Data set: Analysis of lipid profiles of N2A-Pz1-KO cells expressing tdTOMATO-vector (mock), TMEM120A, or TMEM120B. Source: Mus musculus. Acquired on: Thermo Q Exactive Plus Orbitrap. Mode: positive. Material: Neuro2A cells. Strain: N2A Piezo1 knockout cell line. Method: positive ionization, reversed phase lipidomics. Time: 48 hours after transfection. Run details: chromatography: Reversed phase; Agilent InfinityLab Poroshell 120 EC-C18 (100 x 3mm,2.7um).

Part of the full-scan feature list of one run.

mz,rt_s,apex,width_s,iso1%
821.710,831,8.3e5,10,-
1578.145,831,7.9e5,10,-
870.657,831,5.8e5,6,-
890.647,831,5.7e5,5,-
720.620,831,5.6e5,5,-
236.112,831,3.4e5,12,-
760.348,832,1.5e6,13,-
1598.202,832,1.5e6,10,-
845.673,832,7.3e5,10,-
1622.204,832,6.7e5,12,-
379.251,832,4.2e5,13,-
594.944,832,3.8e5,10,-
798.256,833,1.8e6,15,-
1528.128,833,1.7e6,8,92
864.631,833,1.5e6,14,50
240.268,833,1.4e6,8,-
860.616,833,1.0e6,10,63
1440.170,833,9.9e5,10,81
1488.133,833,7.4e5,16,-
776.558,833,6.8e5,14,-
848.637,833,5.8e5,6,-
791.342,833,4.9e5,9,-
521.456,833,3.4e5,6,-
1557.201,833,8.7e5,14,-
949.283,833,8.3e5,11,41
791.538,833,7.9e5,14,-
780.574,833,5.0e5,10,-
724.602,833,4.7e5,6,-
740.557,833,4.6e5,15,-
837.602,833,3.8e5,10,-
1587.211,833,2.9e5,7,-
1464.134,834,1.1e6,10,-
1539.153,834,9.0e5,12,-
1536.098,834,8.1e5,7,72
557.497,834,8.0e5,10,-
834.657,834,7.8e5,5,-
809.648,834,6.8e5,10,-
820.335,834,5.0e5,9,-
1517.206,834,4.7e5,6,-
565.538,834,3.8e5,10,-
603.534,834,2.4e5,6,-
789.335,835,1.7e6,12,-
743.575,835,1.6e6,10,-
582.509,835,1.4e6,10,-
1599.209,835,8.5e5,17,-
360.180,835,6.1e5,8,-
818.569,835,6.1e5,12,-
552.534,835,5.3e5,11,-
782.605,835,5.0e5,11,-
825.618,835,4.5e5,10,-
814.534,835,4.5e5,10,-
239.127,835,2.6e5,7,-
790.536,836,1.4e6,11,-
1641.569,836,1.2e6,7,41
1580.157,836,8.5e5,18,-
747.580,836,8.2e5,8,-
537.535,837,1.7e6,10,42
1521.203,837,8.8e5,8,-
1489.139,837,7.1e5,16,-
1582.213,837,6.9e5,7,109
1538.151,837,6.3e5,10,-
1512.095,837,5.2e5,8,-
205.086,837,4.2e5,36,-
833.266,837,4.2e5,8,-
241.252,837,3.3e5,9,-
847.725,837,1.7e6,7,53
678.542,837,1.4e6,12,-
777.609,837,9.2e5,12,-
619.569,837,4.2e5,5,-
716.558,837,4.1e5,14,-
745.955,837,3.1e5,6,-
1311.851,837,2.9e5,6,-
1465.138,838,9.9e5,10,-
804.611,838,5.7e5,14,-
1337.866,838,5.7e5,8,-
1741.562,838,5.1e5,7,-
383.204,838,3.0e5,6,-
215.072,838,2.9e5,6,-
1490.149,839,1.5e6,9,70
612.639,839,1.2e6,8,44
833.709,839,1.1e6,8,46
1523.178,839,1.0e6,13,82
905.352,839,7.9e5,10,-
547.517,839,6.9e5,6,-
1513.098,839,4.6e5,9,-
217.107,839,4.4e5,12,-
288.289,839,4.1e5,17,-
804.658,839,3.7e5,5,-
626.655,840,1.5e6,10,55
746.577,840,1.4e6,9,-
862.632,840,1.4e6,14,48
798.626,840,1.2e6,10,-
660.540,840,1.0e6,14,65
1483.179,840,1.0e6,13,-
747.563,840,9.9e5,9,-
1450.155,840,7.1e5,8,86
679.546,840,6.7e5,10,-
583.529,840,5.9e5,14,-
583.512,840,5.6e5,13,-
452.482,840,5.5e5,10,-
